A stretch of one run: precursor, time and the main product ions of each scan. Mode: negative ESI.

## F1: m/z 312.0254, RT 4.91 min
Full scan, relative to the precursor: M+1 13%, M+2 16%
116.071 100
59.013 6

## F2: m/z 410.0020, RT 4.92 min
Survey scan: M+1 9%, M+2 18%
116.070 100
59.013 7
214.048 5

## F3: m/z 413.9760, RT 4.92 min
218.022 100
116.071 29
107.051 2

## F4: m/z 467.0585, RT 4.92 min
116.071 100
218.020 37
271.106 11
214.050 10
156.992 2

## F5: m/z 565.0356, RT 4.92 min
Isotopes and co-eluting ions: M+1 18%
116.071 100
214.048 66
271.108 64
156.992 5
218.020 3
272.113 3

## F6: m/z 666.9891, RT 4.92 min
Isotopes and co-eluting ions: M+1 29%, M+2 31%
315.999 100
373.055 99
271.106 90
214.046 77
218.022 76
116.068 65
413.971 19
471.030 19
156.987 8
173.091 8
215.053 8
216.045 8
273.094 8
317.004 8
374.065 8
217.002 4
272.099 4
369.076 4
588.800 4

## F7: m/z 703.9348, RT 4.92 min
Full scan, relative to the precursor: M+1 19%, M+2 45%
214.048 100
156.990 38
312.027 21
409.998 20
116.073 11
352.938 8
254.968 7
59.012 3
215.053 3

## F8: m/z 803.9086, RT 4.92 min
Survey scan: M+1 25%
214.048 100
409.998 48
156.988 32
312.025 27
352.943 21
412.001 17
507.974 16
254.964 11
509.975 10
216.051 9
354.950 9
116.074 8
449.936 6
547.911 5
158.993 4
256.967 4
215.051 3
314.021 3
450.923 3
452.916 3
449.912 2
547.885 2

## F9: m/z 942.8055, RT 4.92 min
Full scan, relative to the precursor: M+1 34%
450.926 100
352.946 98
452.919 95
550.892 64
156.988 63
548.902 62
354.944 53
254.964 31
648.869 30
214.050 29
588.834 21
686.801 18
648.848 15
646.867 14
451.920 12
410.009 9
353.939 8
412.001 8
490.855 8
158.986 6
216.051 6
256.967 6

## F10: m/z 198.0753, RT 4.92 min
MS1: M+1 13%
116.073 100
59.018 10
115.716 3

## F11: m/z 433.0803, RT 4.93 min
180.066 100
218.022 78
116.070 27
163.040 6
335.103 4
72.008 2
163.030 2
219.025 2

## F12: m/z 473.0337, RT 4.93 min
218.022 100
180.064 29
316.006 4
278.039 3

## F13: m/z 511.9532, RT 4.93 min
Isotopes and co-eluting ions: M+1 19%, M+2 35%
218.022 100
315.996 12
116.071 11
180.066 7
219.029 3
214.044 2

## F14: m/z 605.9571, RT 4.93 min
214.050 100
156.990 31
116.070 29
59.016 7
312.020 4
215.046 3

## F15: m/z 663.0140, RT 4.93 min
214.050 100
271.103 32
116.068 20
156.992 17
215.055 3
272.104 3
312.022 3

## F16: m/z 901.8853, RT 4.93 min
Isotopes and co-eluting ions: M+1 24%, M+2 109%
214.048 100
271.110 75
411.998 72
409.995 70
352.941 58
509.972 56
645.884 35
507.990 32
156.985 32
312.022 26
354.936 26
607.945 26
116.068 21
452.907 21
254.968 15
312.032 15
411.006 15
547.908 15
605.947 15
648.869 15
706.916 15
216.041 10

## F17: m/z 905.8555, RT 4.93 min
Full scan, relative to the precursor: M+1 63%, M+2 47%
747.840 100
511.947 72
551.885 69
413.971 67
513.955 67
649.876 62
415.975 60
611.932 48
609.931 42
214.040 34
316.001 34
409.992 34
707.918 34
611.908 34
214.048 25
352.949 25
509.975 25
512.943 25
709.889 25
747.806 25
156.988 17
218.020 17

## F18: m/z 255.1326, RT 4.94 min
59.015 100

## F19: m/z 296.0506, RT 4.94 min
116.070 100
59.014 80
71.013 2
89.020 2

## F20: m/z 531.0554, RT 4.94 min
218.022 100
116.073 62
180.064 36
335.100 26
373.052 17
316.001 10
278.046 6
156.988 4
214.048 4
118.077 2
158.982 2
216.039 2
217.004 2
219.029 2
278.058 2
336.093 2
374.065 2

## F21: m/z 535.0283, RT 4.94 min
141.019 100
218.022 61
156.992 37
59.016 19
437.055 16
180.070 8
158.989 7
474.999 5
142.974 4
238.994 4
143.021 3
198.070 3
335.097 3

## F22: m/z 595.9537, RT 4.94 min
300.022 100
141.017 64
218.020 48
156.992 30
202.045 19
302.024 19
437.052 19
438.049 19
220.020 14
143.025 9
301.023 9
335.097 9
399.996 9
142.017 5
142.973 5
157.992 5
158.984 5
158.995 5
181.067 5
198.070 5
238.989 5
240.988 5

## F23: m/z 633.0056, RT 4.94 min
141.017 100
238.991 40
156.987 31
475.008 21
437.061 20
158.989 18
59.016 13
336.965 9
376.899 8
218.018 7
240.990 5
278.933 5
338.969 5
142.022 4
339.953 4
142.978 3
294.960 3
143.023 2
220.022 2
239.998 2
254.959 2
256.962 2

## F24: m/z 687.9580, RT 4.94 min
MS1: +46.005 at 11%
198.072 100
141.015 69
214.050 64
156.992 54
296.047 54
238.989 29
394.881 23
394.038 20
392.876 20
116.073 9
254.966 9
336.967 9
294.902 7
393.871 7
437.052 7
492.017 7
59.011 4
158.984 4
199.078 4
218.020 4
278.926 4
335.113 4

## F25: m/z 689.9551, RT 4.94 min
198.072 100
141.019 90
214.046 75
156.994 57
296.051 41
393.877 16
394.878 16
116.073 12
215.048 12
216.053 12
238.996 12
392.887 12
394.038 12
433.970 12
437.044 12
474.996 12
336.970 8
392.870 8
395.870 8
396.007 8
396.027 8
409.989 8

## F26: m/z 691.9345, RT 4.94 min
300.020 100
398.001 82
198.078 30
214.048 19
296.054 19
315.996 19
141.017 15
218.022 15
495.983 15
156.988 11
395.879 11
437.041 11
475.021 11
116.068 8
158.993 8
202.045 8
239.996 8
298.049 8
394.016 8
394.878 8
396.024 8
413.974 8

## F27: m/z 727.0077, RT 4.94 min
471.026 100
373.060 80
316.004 51
413.971 31
300.030 12
433.965 12
569.009 12
214.046 9
218.022 9
511.944 9
531.939 9
156.994 6
180.066 6
198.070 6
278.042 6
373.953 6
397.989 6
432.812 6
437.055 6
373.025 6
116.079 3
198.082 3

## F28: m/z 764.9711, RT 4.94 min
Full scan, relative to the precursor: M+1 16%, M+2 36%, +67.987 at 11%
471.035 100
315.993 60
373.060 49
316.011 23
413.985 20
568.999 16
218.020 12
569.033 12
156.990 8
214.056 8
271.103 8
469.068 8
472.030 8
511.957 8
180.066 4
218.034 4
254.973 4
335.100 4
376.897 4
427.058 4
427.075 4
433.947 4

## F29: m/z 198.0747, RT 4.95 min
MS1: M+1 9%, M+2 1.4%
116.074 100
59.018 5

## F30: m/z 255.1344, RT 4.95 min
59.014 100
116.073 3

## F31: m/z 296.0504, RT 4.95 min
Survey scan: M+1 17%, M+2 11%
116.073 100
59.016 34
89.025 3
71.013 2

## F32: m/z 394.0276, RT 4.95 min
116.071 100
198.076 24
59.014 11
141.017 8

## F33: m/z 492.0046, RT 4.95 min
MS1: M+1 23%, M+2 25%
198.074 100
116.073 66
141.015 29
214.052 14
202.047 8
59.012 5
156.990 5
218.022 4

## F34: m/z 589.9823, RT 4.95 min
198.074 100
116.070 32
141.017 29
214.054 17
156.988 11
296.056 9
238.989 3
394.027 2

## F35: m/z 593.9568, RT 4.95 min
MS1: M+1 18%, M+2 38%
300.027 100
198.076 67
202.047 25
214.044 17
141.015 16
218.028 15
316.001 11
398.001 10
116.070 8
156.990 8
296.047 6
437.026 6
437.046 6
199.080 4
202.033 4
216.041 4
216.063 4
238.991 4
301.038 4
312.017 4
475.002 4
475.014 4

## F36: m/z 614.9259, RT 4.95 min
141.019 100
223.019 28
238.996 15
321.001 14
156.994 12
300.020 5
59.015 4
198.074 3
221.990 3
116.071 2
124.006 2
142.018 2
336.972 2

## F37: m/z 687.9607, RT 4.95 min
198.072 100
141.019 68
296.051 46
214.048 45
156.992 43
238.994 34
394.027 33
336.967 25
223.019 12
392.884 12
116.073 8
394.876 8
492.004 7
254.962 5
254.977 5
312.025 5
320.986 5
375.052 5
59.013 3
199.086 3
218.016 3
255.125 3

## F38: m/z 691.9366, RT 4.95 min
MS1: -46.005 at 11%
300.020 100
397.995 49
198.074 42
315.999 18
141.019 18
214.052 16
156.992 15
296.049 15
116.071 9
238.991 9
394.016 9
495.970 9
216.047 6
218.026 6
239.009 6
254.968 6
299.003 6
396.021 6
413.982 6
475.014 6
59.016 3
158.986 3

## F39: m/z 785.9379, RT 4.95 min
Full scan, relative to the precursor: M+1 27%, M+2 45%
394.024 100
198.074 97
409.995 52
296.044 51
492.004 39
141.022 35
214.044 31
336.970 29
238.989 24
156.988 20
300.030 20
434.943 20
116.071 12
254.973 12
312.025 12
490.842 12
255.134 8
352.951 8
392.870 8
393.877 8
394.898 8
397.992 8

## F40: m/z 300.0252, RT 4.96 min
202.053 100
218.024 63
107.051 61
106.049 32
72.015 24
71.018 4
118.078 4
119.057 4
116.077 2
134.062 2
135.067 2
156.037 2

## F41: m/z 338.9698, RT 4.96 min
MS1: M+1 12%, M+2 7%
59.013 100
141.015 44
156.990 3
61.019 3
99.006 3

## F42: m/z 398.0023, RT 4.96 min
202.049 100
218.020 95
116.073 58
198.074 24
180.068 7
107.050 5
59.011 4
141.009 4
72.009 3
106.040 3
141.019 3
203.027 3

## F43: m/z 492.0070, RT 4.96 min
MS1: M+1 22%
198.072 100
116.073 65
141.015 26
214.052 12
59.016 9
202.047 9
156.992 4
218.018 3
199.078 2

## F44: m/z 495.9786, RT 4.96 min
198.072 100
116.070 66
202.047 26
218.016 19
141.020 18
300.022 17
214.046 11
156.994 7
202.025 4
216.041 4
59.010 2
118.970 2
199.064 2
200.085 2
202.013 2
216.994 2
219.006 2
296.054 2
301.031 2
315.991 2

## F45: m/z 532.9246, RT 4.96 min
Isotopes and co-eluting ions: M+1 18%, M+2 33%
141.017 100
156.990 30
59.014 13
238.996 6
255.134 4
198.074 4

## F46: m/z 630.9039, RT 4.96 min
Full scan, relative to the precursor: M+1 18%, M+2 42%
141.019 100
156.988 49
238.989 23
336.973 12
59.014 5
198.076 5
255.134 4
254.966 4

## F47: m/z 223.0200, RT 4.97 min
59.016 100

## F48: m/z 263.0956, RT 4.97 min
147.069 100
59.014 9
181.071 3

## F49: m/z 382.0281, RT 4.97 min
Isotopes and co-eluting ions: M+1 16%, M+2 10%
202.049 100
116.070 40
218.022 15
107.051 7
198.072 5
284.051 3

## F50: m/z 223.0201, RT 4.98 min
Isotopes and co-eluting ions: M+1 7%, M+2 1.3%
59.015 100

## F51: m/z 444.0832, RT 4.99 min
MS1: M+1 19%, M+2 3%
198.076 100
116.073 62
141.022 29
59.017 10

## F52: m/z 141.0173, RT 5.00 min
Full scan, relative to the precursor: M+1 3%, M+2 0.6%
59.017 100

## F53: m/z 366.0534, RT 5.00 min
202.047 100
107.047 9
284.055 3
106.043 2

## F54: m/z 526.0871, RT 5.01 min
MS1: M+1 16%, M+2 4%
198.072 100
141.015 34
116.071 21
280.079 8
202.051 6
59.013 4
284.048 4
223.019 3

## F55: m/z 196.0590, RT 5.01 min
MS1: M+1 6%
114.062 100
59.017 6

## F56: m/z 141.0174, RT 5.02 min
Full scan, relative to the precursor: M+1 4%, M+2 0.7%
59.018 100

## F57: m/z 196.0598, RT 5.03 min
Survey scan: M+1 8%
114.055 100
59.014 48
68.052 2

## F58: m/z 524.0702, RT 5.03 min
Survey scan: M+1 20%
196.058 100
141.017 50
114.053 22
59.015 8
278.060 7
360.069 3
284.050 3
223.019 3

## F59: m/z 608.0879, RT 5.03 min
198.074 100
141.017 50
196.058 27
280.079 21
362.074 20
223.023 18
305.018 12
360.058 8
116.070 7
278.060 6
142.020 2
197.061 2

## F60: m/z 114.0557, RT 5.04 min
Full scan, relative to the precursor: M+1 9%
114.058 100
68.049 50

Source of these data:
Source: Homo sapiens
Acquired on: ABI Sciex 6600 TripleTOF
Study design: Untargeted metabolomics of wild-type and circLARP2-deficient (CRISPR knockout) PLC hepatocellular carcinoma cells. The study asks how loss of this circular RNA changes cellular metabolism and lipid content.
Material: Cultured cells
Genotype: circLARP2 knockout
Strain: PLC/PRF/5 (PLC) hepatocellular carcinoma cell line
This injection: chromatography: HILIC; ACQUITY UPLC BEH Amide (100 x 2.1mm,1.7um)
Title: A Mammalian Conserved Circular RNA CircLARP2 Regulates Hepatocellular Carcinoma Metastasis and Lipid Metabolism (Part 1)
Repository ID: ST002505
